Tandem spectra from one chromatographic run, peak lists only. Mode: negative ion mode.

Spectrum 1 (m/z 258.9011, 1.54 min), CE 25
200.8585(100), 99.9245(21), 215.8168(3)

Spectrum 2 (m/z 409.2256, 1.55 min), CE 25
409.2285(100), 241.2166(70), 255.2341(41), 152.9856(24), 126.0229(17), 141.0655(17), 327.1152(15), 166.1570(14)

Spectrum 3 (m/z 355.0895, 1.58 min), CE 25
355.0918(100), 311.0277(99), 115.9195(74), 339.0579(71), 116.9270(63), 158.9753(62), 308.0297(56)

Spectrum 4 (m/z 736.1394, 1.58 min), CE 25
736.1359(100), 318.8150(28), 240.8468(28), 394.7975(27), 164.1524(26), 76.8876(25), 99.1022(23)

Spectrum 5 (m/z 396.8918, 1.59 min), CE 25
146.9228(100), 192.9281(87), 329.6826(81), 169.0091(76), 303.0412(71), 93.9646(71), 155.1075(70)

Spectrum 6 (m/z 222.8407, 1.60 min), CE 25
222.8404(100), 199.8507(36), 99.9244(18), 162.8930(3), 83.8853(3)

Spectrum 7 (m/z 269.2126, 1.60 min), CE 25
269.2119(100), 259.9641(11), 200.8575(11), 217.2482(10), 149.8917(10), 205.0087(9), 77.9608(9), 105.8915(9)

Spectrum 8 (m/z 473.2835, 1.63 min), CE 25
473.2831(100), 230.2776(4), 237.9355(4), 173.9317(4)

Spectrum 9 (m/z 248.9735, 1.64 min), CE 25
248.9733(100), 249.0267(1), 248.9197(1), 249.0163(1), 248.9307(1)

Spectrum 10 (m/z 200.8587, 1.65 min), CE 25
200.8589(100), 99.9244(19), 139.1121(1), 115.9195(1)

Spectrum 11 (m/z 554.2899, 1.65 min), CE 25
329.2490(100), 337.8182(60), 75.1024(58), 258.7702(57), 391.1703(56)

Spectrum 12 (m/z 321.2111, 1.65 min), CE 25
321.2112(100), 97.4807(11), 174.9554(8), 211.3665(7), 155.7454(7), 147.7355(6), 137.5345(6)

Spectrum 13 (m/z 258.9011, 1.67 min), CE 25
200.8585(100), 99.9244(20), 215.8172(2)

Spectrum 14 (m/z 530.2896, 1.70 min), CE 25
305.2496(100), 97.4778(40), 242.4632(20), 183.2097(19), 109.6873(17), 75.2710(16), 87.0224(16)

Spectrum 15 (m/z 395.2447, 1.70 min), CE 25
395.2439(100), 190.9279(45), 174.9555(33), 146.9379(32), 329.9852(25), 84.9541(20)

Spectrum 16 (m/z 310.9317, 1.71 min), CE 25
174.9555(100), 97.4816(12), 86.7296(10), 203.7838(9)

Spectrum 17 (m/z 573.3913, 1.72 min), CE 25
288.2926(100), 513.3691(37), 417.3777(3), 472.1494(2)

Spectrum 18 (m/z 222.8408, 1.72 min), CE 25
222.8406(100), 199.8505(30), 99.9239(16), 150.9225(4), 162.8935(4)

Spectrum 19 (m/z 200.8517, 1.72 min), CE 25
99.9245(100), 139.1120(7), 115.9195(6), 75.0068(4), 183.1018(3)

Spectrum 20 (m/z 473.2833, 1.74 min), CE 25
473.2830(100), 302.1172(5), 368.1119(5), 339.9068(5), 192.8778(5), 350.2603(4), 216.9399(4)

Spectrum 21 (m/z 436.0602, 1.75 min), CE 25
391.0621(100), 436.0610(18), 409.7812(9), 325.9679(8), 199.9032(7)

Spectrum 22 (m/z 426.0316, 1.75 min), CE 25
426.0316(100), 370.3705(9), 161.2027(9), 76.0832(8)

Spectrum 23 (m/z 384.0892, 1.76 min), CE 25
384.0887(100), 241.0848(11), 351.6755(10), 122.8885(9), 149.9228(8)

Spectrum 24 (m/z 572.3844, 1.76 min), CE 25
287.2862(100), 512.3651(62), 128.8766(41), 444.5232(34), 265.1029(29)

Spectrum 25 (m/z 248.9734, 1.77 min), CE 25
248.9732(100), 249.0267(1), 248.9198(1), 249.0160(1), 248.9306(1)

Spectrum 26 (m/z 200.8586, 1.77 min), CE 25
200.8589(100), 99.9245(19), 139.1122(2), 115.9194(2), 183.1028(1), 75.0068(1), 110.1234(1), 157.0868(1), 140.0892(1)

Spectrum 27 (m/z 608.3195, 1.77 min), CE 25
156.7713(100), 112.9842(95), 97.4776(91), 128.4800(89), 191.3779(88), 98.7569(84), 308.0967(83)

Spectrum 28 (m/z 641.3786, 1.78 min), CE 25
112.9844(100), 97.4773(15), 405.3778(11), 110.7919(10), 206.9432(9), 200.4883(8), 92.3251(7)

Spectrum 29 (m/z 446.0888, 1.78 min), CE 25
401.0915(100), 446.0877(89), 94.0310(83), 94.0478(81), 183.0469(74)

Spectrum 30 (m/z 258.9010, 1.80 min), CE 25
200.8586(100), 99.9244(19), 146.9383(4), 215.8171(3), 188.1530(2)

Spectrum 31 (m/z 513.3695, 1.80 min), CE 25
288.2927(100), 513.3690(26), 224.0691(9), 242.0798(2)

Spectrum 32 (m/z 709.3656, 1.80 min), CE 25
112.9844(100), 97.4764(22), 683.2089(6), 607.9879(6), 99.3291(5), 159.7240(5)

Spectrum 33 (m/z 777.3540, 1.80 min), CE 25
112.9844(100), 97.4798(14), 773.2942(10), 111.0712(10), 250.5069(9), 119.7333(7), 80.7068(7)

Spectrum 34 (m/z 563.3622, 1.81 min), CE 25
513.3684(100), 288.2918(84), 274.7487(29), 191.7872(24)

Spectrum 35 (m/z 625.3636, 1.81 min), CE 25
96.9682(100), 78.9570(27), 575.8314(25), 96.9584(16), 85.9912(8), 279.7530(7), 107.0814(7)

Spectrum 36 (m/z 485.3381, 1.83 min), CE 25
288.2927(100), 485.3394(13)

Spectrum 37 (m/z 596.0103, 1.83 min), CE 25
328.9562(100), 551.0154(13), 256.1365(11), 254.9363(10), 214.8483(10), 108.9587(10), 264.9199(9), 176.1903(9)

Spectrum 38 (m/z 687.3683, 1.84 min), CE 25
158.9750(100), 115.9194(78), 100.9319(19), 129.1691(7), 566.5071(7), 129.0643(6), 294.2988(6), 153.8328(6)

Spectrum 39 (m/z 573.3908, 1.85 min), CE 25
288.2928(100), 513.3694(80), 224.0695(10), 242.0802(3)

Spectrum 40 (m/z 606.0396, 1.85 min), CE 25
338.9841(100), 294.9943(87), 255.1566(32), 548.0320(30), 205.1370(28)

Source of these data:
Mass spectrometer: Thermo Q Exactive Orbitrap
Run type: pooled QC
Method: negative ion mode
This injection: sample source: Renal cancer cells (RCC4) Factor Value[Ion; chromatography: Reversed phase; ACQUITY UPLC CSH C18 (150 x 2.1mm,1.7um)
Dataset: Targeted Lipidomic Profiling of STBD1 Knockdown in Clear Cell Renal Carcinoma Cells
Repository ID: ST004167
